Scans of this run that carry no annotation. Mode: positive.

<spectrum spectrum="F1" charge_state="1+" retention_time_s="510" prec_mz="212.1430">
<mzs>120.081 169.123 170.191 181.101 212.143</mzs>
<intensities>28 3 3 27 100</intensities>
</spectrum>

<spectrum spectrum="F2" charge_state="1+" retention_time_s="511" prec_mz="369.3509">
<mzs>105.070 107.086 109.101 111.117 119.086 121.101 123.117 133.101 135.117 147.117 149.132 161.132 175.148 189.164 201.163 203.179 215.179 233.226 243.210 257.226 259.242 369.351</mzs>
<intensities>11 19 56 14 17 26 31 24 65 100 33 87 34 22 14 19 20 13 21 12 21 98</intensities>
</spectrum>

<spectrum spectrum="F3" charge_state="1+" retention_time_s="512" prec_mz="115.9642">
<mzs>115.964 116.017 116.071 116.107 116.144</mzs>
<intensities>6 4 50 38 100</intensities>
</spectrum>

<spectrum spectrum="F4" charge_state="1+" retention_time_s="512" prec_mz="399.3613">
<mzs>107.086 109.065 109.102 111.117 121.101 123.081 123.117 133.101 135.117 145.101 149.132 159.117 163.111 163.147 175.148 177.127 213.163 227.179 241.194 255.210 381.350 399.361</mzs>
<intensities>5 100 6 4 4 11 5 4 5 4 4 4 5 5 3 4 4 4 6 6 18 56</intensities>
</spectrum>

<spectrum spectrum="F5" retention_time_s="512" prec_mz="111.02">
<mzs>102.957</mzs>
<intensities>100</intensities>
</spectrum>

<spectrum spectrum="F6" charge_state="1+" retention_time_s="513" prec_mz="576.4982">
<mzs>107.086 109.101 111.117 119.086 121.101 123.117 131.085 133.101 135.117 137.132 147.117 149.132 151.148 161.132 163.148 173.132 175.148 187.148 227.200 245.225 261.221 279.232</mzs>
<intensities>5 42 4 5 8 29 3 6 6 10 6 6 4 6 4 6 3 4 100 5 4 12</intensities>
</spectrum>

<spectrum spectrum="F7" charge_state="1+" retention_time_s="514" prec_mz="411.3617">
<mzs>107.086 109.065 109.101 111.117 121.101 123.117 135.117 137.132 149.096 149.132 157.101 161.096 163.112 163.148 175.111 177.163 189.127 191.179 275.273 353.320 393.352 411.361</mzs>
<intensities>3 2 4 2 4 2 7 2 3 4 2 7 3 10 7 5 2 2 12 2 2 100</intensities>
</spectrum>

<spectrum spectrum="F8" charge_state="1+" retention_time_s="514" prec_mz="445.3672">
<mzs>107.086 109.101 111.117 121.101 123.117 135.117 137.060 139.075 149.132 151.075 163.148 165.054 165.091 167.070 177.091 193.086 193.122 207.138 307.299 385.346 399.362 417.372</mzs>
<intensities>22 28 30 18 16 15 49 100 24 29 22 18 32 16 17 15 17 15 17 21 22 51</intensities>
</spectrum>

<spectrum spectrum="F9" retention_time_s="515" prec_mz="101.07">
<mzs>101.035 101.071 101.079 101.108</mzs>
<intensities>50 100 14 43</intensities>
</spectrum>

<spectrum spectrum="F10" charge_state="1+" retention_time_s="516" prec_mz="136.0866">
<mzs>107.060 108.056 109.011 109.076 119.060 121.064 121.101 136.087</mzs>
<intensities>1 1 1 24 8 2 1 100</intensities>
</spectrum>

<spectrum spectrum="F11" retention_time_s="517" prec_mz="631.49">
<mzs>313.273 319.194 319.224 335.257 347.217 375.250 585.533 631.488</mzs>
<intensities>7 1 37 1 1 23 14 100</intensities>
</spectrum>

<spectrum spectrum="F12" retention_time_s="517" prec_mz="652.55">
<mzs>107.086 109.101 111.081 111.117 119.085 121.101 123.117 125.096 135.117 137.096 147.117 149.132 153.127 163.148 227.127 243.211 261.221 279.232 339.289 353.268 387.432 617.515</mzs>
<intensities>15 30 5 6 4 22 6 7 27 4 7 12 6 5 5 12 14 12 100 6 4 4</intensities>
</spectrum>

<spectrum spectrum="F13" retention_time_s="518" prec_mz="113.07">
<mzs>113.060 113.071 113.084 113.090 113.107</mzs>
<intensities>14 65 11 89 100</intensities>
</spectrum>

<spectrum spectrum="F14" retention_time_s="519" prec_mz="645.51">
<mzs>117.091 157.955 182.227 213.127 311.294 335.218 362.233 389.266 423.742 447.292 472.673 505.334 563.374 573.448 645.505</mzs>
<intensities>3 1 1 1 6 9 1 20 1 3 1 3 1 11 100</intensities>
</spectrum>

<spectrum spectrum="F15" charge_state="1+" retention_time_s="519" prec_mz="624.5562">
<mzs>105.070 107.086 109.101 111.117 119.086 121.101 123.117 133.101 135.117 137.132 147.116 149.132 151.111 161.132 163.148 165.127 165.163 175.148 179.179 189.163 245.226 263.236</mzs>
<intensities>12 21 48 18 27 33 31 34 31 14 28 31 12 34 24 12 12 31 14 16 100 67</intensities>
</spectrum>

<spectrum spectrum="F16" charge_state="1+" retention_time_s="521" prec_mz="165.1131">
<mzs>107.061 109.076 109.101 110.071 111.080 111.092 119.086 121.076 122.071 123.066 123.092 123.117 124.087 125.095 136.087 137.060 137.096 137.132 138.102 147.117 148.087 165.113</mzs>
<intensities>8 6 2 2 2 10 3 4 16 8 12 2 51 11 2 3 6 2 8 3 32 100</intensities>
</spectrum>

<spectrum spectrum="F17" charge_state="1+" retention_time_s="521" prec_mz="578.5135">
<mzs>107.086 109.101 111.117 119.086 121.101 123.117 133.101 135.117 137.096 137.132 147.117 149.132 151.112 161.132 163.148 165.127 175.148 179.143 189.164 193.159 245.226 263.236</mzs>
<intensities>29 63 69 29 38 37 49 36 20 22 51 44 25 53 35 32 46 30 29 20 100 65</intensities>
</spectrum>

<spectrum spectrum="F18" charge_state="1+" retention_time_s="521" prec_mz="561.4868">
<mzs>105.070 107.086 109.101 111.117 119.086 121.101 123.117 133.101 135.117 137.096 137.132 147.117 149.132 151.111 161.132 163.148 165.127 175.148 179.143 189.163 245.226 263.236</mzs>
<intensities>26 41 100 65 44 55 60 66 45 27 31 68 53 27 69 39 30 53 28 35 94 44</intensities>
</spectrum>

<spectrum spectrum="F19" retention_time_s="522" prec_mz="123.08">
<mzs>102.063 123.080</mzs>
<intensities>4 100</intensities>
</spectrum>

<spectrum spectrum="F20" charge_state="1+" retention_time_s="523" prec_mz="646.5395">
<mzs>107.086 109.101 119.086 121.101 123.117 131.085 133.101 135.117 145.102 147.117 149.133 151.111 161.132 179.143 259.205 277.215 309.279 331.262 333.279 335.294 349.273 351.287</mzs>
<intensities>10 12 6 6 7 2 8 8 2 6 5 4 3 2 5 7 9 5 20 100 12 2</intensities>
</spectrum>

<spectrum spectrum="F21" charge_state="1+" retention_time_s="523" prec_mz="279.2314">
<mzs>105.070 107.086 109.101 119.086 121.101 123.117 131.085 133.101 135.117 137.132 145.101 147.117 149.023 149.132 151.148 159.116 161.132 173.132 187.148 223.169 261.221 279.231</mzs>
<intensities>4 7 100 4 10 58 5 7 7 16 3 6 25 6 4 4 6 7 6 5 6 25</intensities>
</spectrum>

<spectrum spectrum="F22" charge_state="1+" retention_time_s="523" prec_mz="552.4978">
<mzs>105.070 107.086 109.101 119.086 121.101 123.117 131.086 133.101 135.117 137.132 145.101 147.117 149.133 159.117 161.133 173.132 175.148 187.148 223.169 243.210 261.221 279.231</mzs>
<intensities>9 12 100 12 19 58 7 16 11 20 11 12 7 12 13 10 6 10 5 8 8 22</intensities>
</spectrum>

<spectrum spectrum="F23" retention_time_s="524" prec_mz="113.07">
<mzs>113.060 113.071 113.084 113.090 113.107</mzs>
<intensities>18 56 16 79 100</intensities>
</spectrum>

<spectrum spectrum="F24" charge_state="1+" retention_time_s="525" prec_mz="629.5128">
<mzs>109.101 147.975 228.043 235.093 263.238 277.216 317.172 335.295 347.256 349.272 629.511</mzs>
<intensities>5 4 4 10 5 9 11 70 10 39 100</intensities>
</spectrum>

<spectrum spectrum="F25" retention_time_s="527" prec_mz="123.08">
<mzs>123.067 123.080 123.092 123.117</mzs>
<intensities>19 100 71 11</intensities>
</spectrum>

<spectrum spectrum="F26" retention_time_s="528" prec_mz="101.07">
<mzs>101.035 101.071 101.079 101.108</mzs>
<intensities>71 100 13 61</intensities>
</spectrum>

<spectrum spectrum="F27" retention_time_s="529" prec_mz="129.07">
<mzs>101.071 111.081 111.092 111.117 112.095 129.067</mzs>
<intensities>2 4 9 2 100 1</intensities>
</spectrum>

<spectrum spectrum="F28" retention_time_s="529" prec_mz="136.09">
<mzs>109.011 109.076 114.856 119.061 136.087</mzs>
<intensities>4 26 1 6 100</intensities>
</spectrum>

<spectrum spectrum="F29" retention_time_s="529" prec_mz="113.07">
<mzs>113.060 113.071 113.083 113.090 113.107</mzs>
<intensities>13 53 10 80 100</intensities>
</spectrum>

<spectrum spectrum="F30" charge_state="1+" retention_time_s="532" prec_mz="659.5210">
<mzs>145.100 179.166 179.885 273.187 319.224 341.304 375.250 377.264 434.070 613.565 659.522</mzs>
<intensities>1 1 1 1 31 5 19 1 1 8 100</intensities>
</spectrum>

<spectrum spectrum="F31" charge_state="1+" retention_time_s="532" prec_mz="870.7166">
<mzs>107.086 109.101 119.086 121.101 123.117 133.101 135.117 137.132 147.117 149.132 151.148 159.116 161.133 163.148 173.132 179.142 187.147 209.153 223.169 243.210 261.221 279.232</mzs>
<intensities>11 100 10 11 62 14 13 18 13 8 4 6 16 6 10 4 10 7 8 8 12 46</intensities>
</spectrum>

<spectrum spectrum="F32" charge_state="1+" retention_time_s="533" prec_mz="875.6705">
<mzs>114.034 240.298 251.183 301.213 319.224 579.438 597.448 674.749 789.049 829.923 875.672</mzs>
<intensities>1 1 1 17 47 72 79 1 1 1 100</intensities>
</spectrum>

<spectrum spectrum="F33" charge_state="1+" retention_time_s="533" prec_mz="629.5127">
<mzs>109.101 123.117 136.120 145.101 235.093 301.213 311.294 319.224 333.279 334.285 351.289 373.271 429.682 452.055 502.281 531.864 629.511</mzs>
<intensities>4 2 2 2 10 16 100 46 12 3 3 20 2 2 2 3 94</intensities>
</spectrum>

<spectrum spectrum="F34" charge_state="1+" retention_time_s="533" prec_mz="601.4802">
<mzs>100.904 109.101 156.925 160.050 185.780 194.186 197.012 200.910 213.006 214.985 229.000 247.011 283.262 337.272 404.422 601.473</mzs>
<intensities>3 5 4 3 4 3 5 3 7 14 34 6 4 6 4 100</intensities>
</spectrum>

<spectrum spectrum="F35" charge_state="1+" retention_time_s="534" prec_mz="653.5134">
<mzs>109.102 135.119 207.167 220.923 317.211 319.224 335.294 351.288 373.270 617.511 653.510</mzs>
<intensities>4 2 3 2 5 100 78 5 23 5 88</intensities>
</spectrum>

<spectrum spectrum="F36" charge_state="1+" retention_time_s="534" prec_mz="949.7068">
<mzs>102.139 335.219 353.224 486.205 637.482 653.478 655.486 668.454 669.467 671.478 844.670 949.709</mzs>
<intensities>3 13 3 3 5 26 6 4 36 14 3 100</intensities>
</spectrum>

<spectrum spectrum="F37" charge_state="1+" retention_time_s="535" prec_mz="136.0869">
<mzs>107.060 108.089 109.011 109.076 119.061 121.064 136.087</mzs>
<intensities>2 2 3 27 6 1 100</intensities>
</spectrum>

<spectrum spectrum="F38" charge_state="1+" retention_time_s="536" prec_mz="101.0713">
<mzs>101.035 101.071 101.079 101.108</mzs>
<intensities>65 100 19 40</intensities>
</spectrum>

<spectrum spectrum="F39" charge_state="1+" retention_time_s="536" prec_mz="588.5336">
<mzs>109.101 306.279 307.262 308.294 309.277 324.289 326.305</mzs>
<intensities>1 65 2 100 4 5 15</intensities>
</spectrum>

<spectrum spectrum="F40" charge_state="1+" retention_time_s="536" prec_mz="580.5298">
<mzs>107.086 109.102 111.117 119.086 121.101 123.117 125.132 133.101 135.117 147.117 149.132 151.111 161.133 163.148 165.127 167.143 175.148 179.143 189.164 193.158 245.226 263.237</mzs>
<intensities>30 62 66 38 43 42 22 43 45 48 40 27 49 30 26 20 47 23 22 23 100 72</intensities>
</spectrum>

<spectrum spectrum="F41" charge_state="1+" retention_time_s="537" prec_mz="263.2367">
<mzs>105.070 107.086 109.101 119.085 121.101 123.117 133.101 135.117 137.132 147.117 149.132 151.148 161.132 163.148 165.163 175.148 177.164 179.179 189.164 219.210 245.226 263.237</mzs>
<intensities>10 19 58 17 27 33 28 18 13 23 19 8 22 15 13 22 7 8 12 8 76 100</intensities>
</spectrum>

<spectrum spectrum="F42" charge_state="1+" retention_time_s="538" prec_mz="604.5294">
<mzs>105.070 107.086 109.101 119.085 121.101 123.117 133.101 135.117 137.132 145.101 147.116 149.133 161.132 163.148 173.133 175.148 179.143 243.210 245.226 261.221 263.237 307.261</mzs>
<intensities>11 23 100 20 39 66 25 35 26 12 23 32 39 26 15 19 13 15 63 22 36 12</intensities>
</spectrum>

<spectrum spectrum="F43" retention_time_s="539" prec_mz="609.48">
<mzs>109.101 123.117 135.116 147.116 153.090 160.925 194.075 195.101 247.049 301.214 303.230 313.274 329.244 331.260 355.069 397.384 609.484</mzs>
<intensities>2 2 2 2 2 2 1 19 2 3 5 2 42 9 2 2 100</intensities>
</spectrum>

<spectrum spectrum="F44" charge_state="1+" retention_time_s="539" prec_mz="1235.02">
<mzs>165.084 327.047 615.495 615.593 616.499 641.509 642.514</mzs>
<intensities>2 2 78 3 77 92 100</intensities>
</spectrum>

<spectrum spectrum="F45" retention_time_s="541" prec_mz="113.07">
<mzs>113.060 113.071 113.084 113.090 113.107</mzs>
<intensities>15 55 11 85 100</intensities>
</spectrum>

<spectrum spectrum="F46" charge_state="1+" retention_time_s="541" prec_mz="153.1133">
<mzs>107.086 109.076 109.101 110.072 111.067 111.080 111.092 112.036 112.087 117.960 126.103 135.117 136.087 153.113</mzs>
<intensities>2 3 2 12 2 7 21 3 100 3 2 3 30 62</intensities>
</spectrum>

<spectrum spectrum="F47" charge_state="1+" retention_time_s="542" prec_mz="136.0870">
<mzs>101.054 107.061 108.056 109.076 119.060 121.065 136.087</mzs>
<intensities>1 2 1 25 8 1 100</intensities>
</spectrum>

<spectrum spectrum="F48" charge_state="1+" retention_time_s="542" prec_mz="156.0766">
<mzs>110.072 111.092 112.088 113.108 114.066 114.103 138.066 139.074 139.123 156.079</mzs>
<intensities>100 2 2 2 20 2 2 33 2 11</intensities>
</spectrum>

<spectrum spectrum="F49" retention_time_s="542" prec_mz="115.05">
<mzs>115.050 115.076 115.087 115.095 115.123</mzs>
<intensities>93 29 56 100 37</intensities>
</spectrum>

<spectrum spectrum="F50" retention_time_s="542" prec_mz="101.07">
<mzs>101.035 101.071 101.079 101.108</mzs>
<intensities>76 100 18 50</intensities>
</spectrum>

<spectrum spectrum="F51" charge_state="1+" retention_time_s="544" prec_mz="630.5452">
<mzs>105.070 107.086 109.101 119.086 121.101 123.117 131.086 133.101 135.117 137.132 147.117 149.132 159.117 161.133 163.148 173.132 175.148 261.221 263.237 333.278 335.294 630.536</mzs>
<intensities>5 12 16 6 19 10 5 9 14 5 6 9 3 6 5 3 4 8 5 91 100 5</intensities>
</spectrum>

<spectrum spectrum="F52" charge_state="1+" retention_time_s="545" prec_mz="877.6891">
<mzs>112.874 182.986 251.028 301.213 319.224 321.240 342.126 368.247 579.438 581.454 597.448 599.464 838.829 851.462 877.687</mzs>
<intensities>1 1 1 12 21 23 1 1 37 32 29 58 1 1 100</intensities>
</spectrum>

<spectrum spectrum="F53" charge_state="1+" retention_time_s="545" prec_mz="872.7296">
<mzs>105.070 107.086 109.101 111.117 119.086 121.101 123.117 133.101 135.117 137.132 147.117 149.132 161.132 163.147 165.128 173.132 179.143 245.226 261.219 263.238 279.232 447.346</mzs>
<intensities>9 12 100 14 11 17 67 16 16 18 16 13 19 10 8 9 12 17 11 11 42 7</intensities>
</spectrum>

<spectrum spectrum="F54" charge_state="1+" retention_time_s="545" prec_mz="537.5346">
<mzs>281.294 282.279 299.062 299.305</mzs>
<intensities>21 100 1 13</intensities>
</spectrum>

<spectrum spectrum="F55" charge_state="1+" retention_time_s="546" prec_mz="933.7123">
<mzs>107.086 121.101 133.101 135.117 149.133 201.897 301.213 319.224 337.273 597.486 637.479 653.392 653.474 933.713</mzs>
<intensities>1 1 1 1 1 1 6 15 1 2 67 1 44 100</intensities>
</spectrum>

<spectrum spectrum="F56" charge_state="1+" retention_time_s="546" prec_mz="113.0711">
<mzs>111.092 113.071</mzs>
<intensities>4 100</intensities>
</spectrum>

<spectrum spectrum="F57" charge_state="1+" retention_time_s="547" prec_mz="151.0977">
<mzs>105.070 107.060 107.086 109.065 109.076 109.101 110.072 111.079 123.080 123.117 124.087 128.019 133.065 133.101 134.071 151.098</mzs>
<intensities>1 1 12 2 8 3 46 65 1 1 13 1 1 1 10 100</intensities>
</spectrum>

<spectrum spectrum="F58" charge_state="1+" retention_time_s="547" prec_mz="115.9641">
<mzs>115.964 116.017 116.071 116.107 116.143</mzs>
<intensities>5 4 51 25 100</intensities>
</spectrum>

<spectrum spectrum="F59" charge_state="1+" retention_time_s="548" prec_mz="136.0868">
<mzs>102.131 107.060 108.089 109.011 109.076 119.060 121.064 136.087</mzs>
<intensities>1 2 1 2 27 5 2 100</intensities>
</spectrum>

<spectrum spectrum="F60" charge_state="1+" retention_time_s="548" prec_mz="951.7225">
<mzs>103.972 122.000 292.080 335.218 353.228 431.955 464.277 599.503 639.492 641.130 655.493 669.467 670.481 671.485 951.723</mzs>
<intensities>1 1 1 6 28 2 1 3 3 2 6 8 2 54 100</intensities>
</spectrum>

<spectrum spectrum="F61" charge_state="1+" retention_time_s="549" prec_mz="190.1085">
<mzs>107.061 109.076 110.072 111.040 111.079 112.087 119.049 124.087 133.076 134.071 136.087 148.087 149.082 150.103 151.098 152.105 175.098 183.192 184.975</mzs>
<intensities>6 37 67 6 22 34 7 24 7 13 7 6 28 34 100 38 50 6 6</intensities>
</spectrum>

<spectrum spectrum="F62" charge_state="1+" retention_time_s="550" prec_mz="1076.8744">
<mzs>171.013 197.012 201.836 213.006 214.986 229.001 230.001 239.081 240.984 247.011 254.963 254.997 267.089 268.980 281.107 283.084 297.100 325.077 449.026 601.483 602.485</mzs>
<intensities>27 10 6 35 35 100 11 6 7 15 8 13 15 10 13 10 12 13 7 26 30</intensities>
</spectrum>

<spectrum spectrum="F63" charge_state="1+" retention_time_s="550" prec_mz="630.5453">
<mzs>105.070 107.086 109.101 119.086 121.101 123.117 131.085 133.101 135.117 137.132 147.117 149.132 159.116 161.132 163.148 173.132 175.147 261.221 263.236 333.278 335.294 630.537</mzs>
<intensities>3 6 11 4 9 5 2 4 8 2 4 5 2 3 3 2 2 3 2 89 100 2</intensities>
</spectrum>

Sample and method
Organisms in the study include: Homo sapiens, Felis catus
MS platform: qExactive
Sample: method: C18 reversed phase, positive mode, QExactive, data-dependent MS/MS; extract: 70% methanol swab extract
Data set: Fermentation Festival Samples GNPS
